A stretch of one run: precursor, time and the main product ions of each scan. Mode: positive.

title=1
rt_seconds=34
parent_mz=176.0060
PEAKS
147.0028   16
146.0068   100
137.9995   12
136.9999   75
125.0100   14
117.0015   11
116.0048   98
107.9955   7
106.9992   83
97.9943   46

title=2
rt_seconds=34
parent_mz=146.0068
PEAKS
144.1016   100
134.9102   16
130.0465   14
123.9940   18
116.0034   19
114.9855   29
108.0005   14
107.0008   21
105.9801   13
97.9982   12

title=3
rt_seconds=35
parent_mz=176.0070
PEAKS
147.0026   13
146.0061   83
137.9984   10
137.0007   59
125.0106   12
117.0020   8
116.0053   100
107.9972   6
106.9998   77
97.9950   44

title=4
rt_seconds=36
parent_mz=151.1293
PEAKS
151.1292   41
136.1088   19
135.1035   100
135.0263   4
134.0953   40
122.0939   5
120.0802   4
110.0357   3
108.0764   3
106.0668   6

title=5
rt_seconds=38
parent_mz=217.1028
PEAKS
177.0073   12
176.0091   35
147.0039   24
146.0071   100
140.0095   20
137.9985   22
137.0004   74
116.0059   57
106.9994   42
97.9953   24

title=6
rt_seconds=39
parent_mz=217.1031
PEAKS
176.0070   23
147.0053   22
146.0069   100
140.0084   15
137.9981   19
137.0009   91
117.0024   11
116.0056   43
107.0001   48
97.9949   16

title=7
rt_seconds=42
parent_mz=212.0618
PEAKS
210.0191   5
176.0083   24
174.0263   7
148.9921   6
146.0070   100
137.0002   61
125.0119   17
116.0059   62
106.9996   18
97.9958   24

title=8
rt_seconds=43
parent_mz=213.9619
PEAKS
177.0043   12
176.0090   23
147.0049   11
146.0072   100
137.9969   7
137.0008   94
116.0054   48
107.9987   5
107.0002   41
97.9955   23

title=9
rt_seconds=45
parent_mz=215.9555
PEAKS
177.0050   9
176.0063   30
147.0036   17
146.0066   100
137.9991   9
137.0002   79
125.0108   8
116.0048   36
106.9997   33
97.9950   20

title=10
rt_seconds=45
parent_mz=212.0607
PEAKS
176.0063   35
147.0034   8
146.0059   100
137.0002   87
125.0102   16
116.0041   68
107.9886   5
106.9983   37
98.9840   7
97.9930   36

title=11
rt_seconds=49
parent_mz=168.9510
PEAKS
168.9537   13
139.0161   33
138.0172   100
133.9904   14
131.0063   12
129.0140   48
109.0127   15
108.0172   67
99.0083   31
90.0018   20

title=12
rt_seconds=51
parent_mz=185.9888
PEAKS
167.9466   23
154.9936   21
146.9803   23
145.9863   28
144.9865   100
134.9168   39
123.9913   40
116.9098   25
114.9823   30
105.9803   17

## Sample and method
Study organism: Fungi
Mass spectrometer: maXis
Study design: A collection of fungal isolates from varied environments profiled by LC-MS on a maXis instrument for the GNPS platform.
Method: maXis
Study: Fungi Collection
